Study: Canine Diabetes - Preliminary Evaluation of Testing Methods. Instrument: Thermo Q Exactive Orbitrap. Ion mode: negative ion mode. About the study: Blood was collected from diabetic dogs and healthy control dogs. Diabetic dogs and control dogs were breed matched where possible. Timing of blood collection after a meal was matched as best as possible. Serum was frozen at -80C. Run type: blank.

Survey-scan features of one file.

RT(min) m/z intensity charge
5.33 313.9460 3.6e4 -
5.33 88.8991 1.3e5 -
5.33 91.0260 2.3e4 -
5.34 89.0751 1.4e5 -
5.34 257.8191 3.0e4 -
5.34 255.8221 2.8e4 -
5.34 118.9922 2.5e4 -
5.35 298.8708 2.9e4 -
5.35 89.0769 5.7e4 -
5.36 78.9586 2.5e4 -
5.39 118.9923 2.4e4 -
5.40 100.9879 1.6e5 -
5.41 89.0749 1.6e5 -
5.41 88.8992 1.3e5 -
5.42 88.9012 9.2e4 -
5.44 92.0066 1.6e5 -
5.48 464.9082 2.8e4 -
5.48 91.0261 2.3e4 -
5.51 88.9009 8.8e4 -
5.51 89.0767 8.3e4 -
5.52 244.9283 2.7e4 -
5.52 208.9379 2.4e4 -
5.53 89.0748 1.3e5 -
5.54 229.9159 2.4e4 -
5.55 228.9411 2.6e4 -
5.55 89.0748 1.5e5 -
5.55 219.9493 3.4e4 -
5.56 88.8993 1.4e5 -
5.57 89.0766 7.2e4 -
5.57 99.0196 2.5e4 -
5.58 92.0066 1.5e5 -
5.58 440.8847 3.2e4 -
5.58 244.9278 2.8e4 -
5.58 204.9569 2.3e4 -
5.58 118.9922 2.9e4 -
5.60 346.8874 2.6e4 -
5.61 310.9172 2.6e4 -
5.61 434.8695 2.5e4 -
5.63 256.9007 2.9e4 -
5.64 252.9069 2.9e4 -
5.66 128.9596 2.8e4 -
5.66 258.9154 2.6e4 -
5.68 120.0019 3.7e4 -
5.68 144.9916 2.6e4 -
5.69 92.0251 3.5e4 -
5.69 88.8991 1.4e5 -
5.70 100.9879 1.3e5 -
5.70 89.0765 1.4e5 -
5.70 88.9008 9.9e4 -
5.72 197.8082 2.7e4 -
5.76 89.0759 1.1e5 -
5.76 162.0044 2.5e4 -
5.76 88.9010 7.5e4 -
5.76 118.9922 2.6e4 -
5.77 131.0178 2.4e4 -
5.80 89.0752 1.0e5 -
5.80 316.9476 2.4e4 -
5.82 103.9988 2.8e4 -
5.82 197.8079 2.8e4 -
5.83 92.0067 1.6e5 -
5.84 260.8975 2.4e4 -
5.84 89.0749 1.2e5 -
5.85 88.8993 1.1e5 -
5.85 229.9160 2.4e4 -
5.86 92.0251 7.3e4 -
5.86 189.9992 6.8e4 -
5.87 100.9879 9.3e4 -
5.87 134.0095 3.1e4 -
5.89 90.9803 2.5e4 -
5.89 91.0263 2.3e4 -
5.90 100.9879 9.6e4 -
5.91 174.0043 5.5e4 -
5.93 94.9715 2.4e4 -
5.95 89.0110 1.2e5 -
5.96 131.0179 2.5e4 -
5.97 211.9811 5.9e4 -
5.98 92.0067 1.5e5 -
6.00 290.9335 2.8e4 -
6.00 90.9801 2.5e4 -
6.00 92.0066 1.5e5 -
6.00 100.9879 8.1e4 -
6.01 89.0750 1.1e5 -
6.01 88.8988 9.2e4 -
6.01 231.9553 6.3e4 -
6.02 88.9006 7.9e4 -
6.02 127.9993 6.3e4 -
6.02 89.0765 6.0e4 -
6.04 92.0250 1.4e5 -
6.05 100.9879 7.2e4 -
6.06 149.0091 7.2e4 -
6.07 155.0099 8.3e4 -
6.07 88.8989 1.0e5 -
6.08 89.0751 1.2e5 -
6.08 92.0250 1.5e5 1
6.09 88.9006 7.2e4 -
6.09 89.0770 5.2e4 -
6.10 158.0094 7.7e4 -
6.10 196.9410 2.3e4 -
6.11 92.0250 1.6e5 -
6.12 98.0245 1.6e5 -
6.12 201.0151 8.1e4 -
6.13 146.0096 1.1e5 -
6.14 88.8990 1.1e5 -
6.14 89.0751 1.1e5 -
6.15 244.9289 2.5e4 -
6.16 88.9012 8.2e4 -
6.16 89.0769 6.4e4 -
6.17 115.9989 7.9e4 -
6.17 101.0072 6.1e4 -
6.18 86.0072 3.9e4 -
6.18 115.0149 7.8e4 -
6.18 117.0193 4.9e4 -
6.20 148.0252 1.5e5 -
6.21 142.0146 9.1e4 -
6.22 137.9808 3.6e4 -
6.23 88.9009 5.0e4 -
6.25 100.9880 6.1e4 -
6.25 204.0148 2.9e4 -
6.25 176.0201 2.5e4 -
6.26 89.0752 1.2e5 -
6.27 88.9013 8.4e4 -
6.27 263.9391 2.9e4 -
6.27 175.0359 2.5e4 -
6.27 231.0257 5.6e4 -
6.28 88.8989 8.1e4 -
6.28 150.9828 2.9e4 -
6.29 89.0767 6.8e4 -
6.29 187.0360 9.5e4 -
6.30 203.0311 2.6e4 -
6.30 219.0257 2.5e4 -
6.31 89.0113 6.8e4 -
6.32 173.0203 2.9e4 -
6.32 97.0040 5.9e4 -
6.33 99.0197 1.3e5 -
6.33 228.0262 2.4e4 -
6.33 89.0750 6.4e4 -
6.34 305.9416 3.4e4 -
6.34 185.0203 4.3e4 -
6.35 139.0150 1.2e5 -
6.35 160.0251 5.6e4 -
6.35 109.0042 3.7e4 -
6.36 102.0195 1.3e5 -
6.42 89.0751 9.9e4 -
6.42 88.8990 8.1e4 -
6.42 88.9653 1.1e5 -
6.42 88.9014 4.3e4 -
6.42 90.9802 2.5e4 -
6.42 128.0102 2.4e4 -
6.43 89.0772 3.7e4 -
6.43 169.0255 1.2e5 -
6.43 308.9153 3.5e4 -
6.44 144.0302 1.0e5 -
6.44 146.0459 3.1e4 -
6.44 184.0363 3.4e4 -
6.44 131.0179 2.7e4 -
6.45 88.8994 5.7e4 -
6.45 199.0361 2.7e4 -
6.47 215.0311 4.4e4 -
6.47 89.0099 1.0e5 -
6.47 181.0253 2.5e4 -
6.47 132.0303 1.5e5 -
6.47 157.0254 1.4e5 -
6.47 171.0412 1.3e5 -
6.47 153.0306 9.3e4 -
6.47 226.0469 4.1e4 -
6.47 156.0303 2.5e4 -
6.47 189.0517 2.4e4 -
6.48 242.0419 6.2e4 -
6.48 143.0098 2.6e4 -
6.48 272.0525 2.5e4 -
6.52 261.9517 3.6e4 -
6.53 126.0197 7.5e4 -
6.54 196.0363 3.0e4 -
6.54 89.0751 5.3e4 -
6.54 89.0766 3.5e4 -
6.56 147.0411 2.5e4 -
6.56 154.0259 2.4e4 -
6.57 151.0147 2.4e4 -
6.57 74.0242 3.1e4 -
6.58 127.0150 1.3e5 -
6.58 129.0306 1.0e5 -
6.58 136.0152 2.7e4 -
6.59 138.0309 1.4e5 -
6.60 103.0147 1.4e5 -
6.60 99.0085 3.1e4 -
6.60 124.0152 2.9e4 -
6.61 115.0400 2.9e4 -
6.62 99.0197 1.6e5 -
6.62 88.8990 5.5e4 -
6.62 89.0752 6.7e4 -
6.62 100.0401 4.0e4 -
6.62 105.0191 3.4e4 -
6.64 88.9012 3.6e4 -
6.64 183.0410 4.4e4 -
6.64 87.0196 2.7e4 -
6.67 110.0247 8.0e4 -
6.67 86.0244 7.1e4 -
6.67 155.9915 7.0e4 -
6.67 145.0255 4.6e4 -
6.67 90.9802 2.8e4 -
6.67 124.0041 2.6e4 -
6.67 214.0470 2.3e4 -
6.68 96.0088 1.0e5 -
6.70 173.0567 2.8e4 -
6.71 199.9812 5.8e4 -
6.71 128.0354 5.3e4 -
6.71 137.0357 1.4e5 1
6.71 89.0102 7.6e4 -
6.72 97.0404 8.2e4 -
6.72 143.0462 7.3e4 -
6.73 123.0201 1.3e5 -
6.73 198.0519 3.9e4 -
6.73 253.0578 2.9e4 -
6.74 112.0151 3.7e4 -
6.74 159.0411 4.5e4 -
6.75 108.0202 1.2e5 -
6.75 217.9618 3.2e4 -
6.75 112.0404 3.0e4 -
6.81 96.0088 9.5e4 -
6.81 168.0415 5.7e4 -
6.81 89.0752 4.5e4 -
6.81 88.8991 3.6e4 -
6.86 210.0520 4.0e4 -
6.92 124.0278 4.0e4 -
6.93 150.0309 5.1e4 -
6.93 170.8333 2.6e4 -
6.94 155.0463 7.3e4 -
6.94 135.0201 4.5e4 -
6.94 156.0415 4.5e4 -
6.94 90.9803 2.7e4 -
6.94 209.0678 2.4e4 -
6.95 176.0465 2.7e4 -
6.95 182.0570 5.5e4 -
6.95 89.0748 4.2e4 -
6.96 139.0513 4.1e4 -
6.96 194.0570 4.0e4 -
6.96 212.0677 2.3e4 -
6.96 157.0617 2.3e4 -
6.96 88.8994 4.3e4 -
6.96 186.0520 2.7e4 -
6.97 113.0243 3.8e4 -
6.99 180.0415 7.2e4 -
6.99 131.0357 3.7e4 -
7.00 130.0509 2.3e4 -
7.01 207.0515 2.9e4 -
7.01 107.0250 1.5e5 -
7.01 127.0514 8.9e4 -
7.01 119.0251 4.5e4 -
7.01 170.0571 3.3e4 -
7.01 185.0567 2.7e4 -
7.02 84.0280 3.9e4 -
7.02 179.0573 3.7e4 -
7.02 146.0360 2.6e4 -
7.02 98.0356 2.3e4 -
7.02 167.0462 2.5e4 -
7.03 89.0238 1.5e5 -
7.03 116.0353 1.2e5 -
7.03 82.0294 3.4e4 -
7.03 89.0750 3.5e4 -
7.04 166.0258 2.7e4 -
7.04 110.0359 7.3e4 -
7.04 88.9011 2.6e4 -
7.08 126.0309 5.8e4 -
7.08 121.0408 5.0e4 -
7.08 162.0309 2.6e4 -
7.08 221.0679 2.4e4 -
7.08 164.0466 7.2e4 -
7.08 120.0205 3.0e4 -
7.09 129.0557 2.7e4 -
7.10 118.0410 2.3e4 -
7.10 95.0247 7.8e4 -
7.10 91.0296 3.8e4 -
7.10 237.0630 2.7e4 -
7.11 89.0239 1.5e5 -
7.11 99.0197 1.3e5 -
7.11 88.9660 4.8e4 -
7.11 166.0621 4.4e4 -
7.11 90.9804 2.5e4 -
7.12 134.0361 6.9e4 -
7.12 131.0463 3.0e4 -
7.12 199.0069 4.4e4 -
7.12 78.9584 2.9e4 -
7.15 96.0088 7.9e4 -
7.16 140.0466 8.8e4 -
7.16 123.0564 2.5e4 -
7.19 154.9283 3.1e4 -
7.20 89.0240 1.4e5 -
7.21 164.8361 8.1e4 -
7.23 219.0875 4.8e4 -
7.27 154.0622 3.8e4 -
7.28 138.8602 3.4e4 -
7.28 116.9344 3.1e4 -
7.30 114.9362 6.8e4 -
7.30 180.9234 3.9e4 -
7.30 223.7982 2.5e4 -
7.31 125.8999 9.8e4 -
7.31 182.9212 2.8e4 -
7.32 123.9021 1.5e5 -
7.32 90.9800 2.8e4 -
7.34 193.0730 2.9e4 -
7.37 136.0517 1.4e5 -
7.37 89.0240 1.4e5 -
7.37 175.0622 3.4e4 -
7.38 191.0575 2.6e4 -
7.41 89.0240 1.5e5 -
7.42 91.0295 3.1e4 -
7.44 124.0516 7.0e4 -
7.44 150.0673 2.6e4 -
7.45 90.9805 2.6e4 -
7.45 88.9654 2.5e4 -
7.47 148.0517 5.7e4 -
7.48 92.0250 1.4e5 -
7.48 121.0520 2.4e4 -
7.52 88.9664 2.5e4 -
7.53 90.9800 2.8e4 -
7.56 89.0240 1.6e5 -
7.56 95.0248 5.9e4 -
7.56 92.0250 1.4e5 -
7.58 163.0625 3.8e4 -
7.62 149.0468 2.7e4 -
7.69 92.0250 1.2e5 -
7.69 226.9276 4.5e4 -
7.69 91.0296 2.5e4 -
7.73 91.0261 3.1e4 -
7.73 113.0172 2.3e4 -
7.77 92.0250 1.2e5 1
7.79 107.0361 5.3e4 -
7.84 92.0250 1.2e5 -
7.84 203.0926 2.6e4 -
7.84 201.0770 3.4e4 -
7.86 159.0663 1.5e5 1
7.90 233.1029 2.5e4 -
7.92 137.0244 2.9e4 -
7.93 393.0957 2.3e4 -
7.96 92.0250 1.0e5 -
7.97 349.0695 4.3e4 1
7.97 359.0983 4.8e4 1
7.97 92.9745 3.9e4 -
7.97 113.0242 2.5e4 -
8.01 98.0245 9.5e4 -
8.01 90.9804 3.1e4 -
8.02 84.0086 9.7e4 -
8.04 92.0250 1.1e5 -
8.04 92.9745 4.1e4 -
8.05 98.0245 9.3e4 -
8.05 233.0067 2.3e4 -
8.06 112.9535 2.3e4 -
8.06 93.0075 8.1e4 -
8.09 92.0250 1.1e5 -
8.09 98.0245 9.4e4 -
8.09 131.0715 4.3e4 -
8.11 203.0926 3.4e4 -
8.15 92.0250 1.1e5 -
8.15 98.0245 9.6e4 -
8.15 268.9426 3.4e4 -
8.17 145.0870 6.3e4 -
8.17 92.9277 6.1e4 -
8.18 187.9785 3.2e4 -
8.18 134.9659 2.5e4 -
8.19 164.9570 1.2e5 -
8.22 98.0245 8.4e4 -
8.23 186.1134 9.0e4 1
8.27 98.0245 8.9e4 -
8.27 89.0241 1.4e5 -
8.27 154.9742 5.9e4 -
8.27 230.9558 5.5e4 -
8.27 91.0295 2.5e4 -
8.28 93.0075 7.9e4 -
8.32 130.9838 2.5e4 -
8.33 247.1186 9.0e4 1
8.34 154.8986 5.5e4 -
8.37 156.8954 3.8e4 -
8.42 217.1081 2.3e4 -
8.43 93.0075 8.1e4 -
8.44 187.0976 5.1e4 1
8.44 94.9247 4.2e4 -
8.49 481.2654 5.7e4 1
8.49 471.2370 3.1e4 1
8.49 361.2232 1.4e5 1
8.51 92.9745 3.8e4 -
8.52 93.0075 8.7e4 -
8.53 84.0086 4.3e4 -
8.55 121.0296 1.3e5 -
8.56 257.0343 5.5e4 -
8.56 263.0512 3.6e4 -
8.58 159.9794 3.0e4 -
8.59 175.0974 8.8e4 -
8.59 372.9013 5.3e4 -
8.59 98.0245 7.5e4 1
8.60 92.9276 6.1e4 -
8.61 98.0245 7.3e4 -
8.61 294.8851 3.3e4 -
8.62 90.9809 3.3e4 -
8.64 93.0075 8.0e4 -
8.65 84.0086 4.0e4 -
8.66 98.0245 7.8e4 -
8.68 176.9521 4.2e4 -
8.69 481.2657 2.6e4 1
8.69 98.0245 7.6e4 -
8.70 228.9939 6.8e4 -
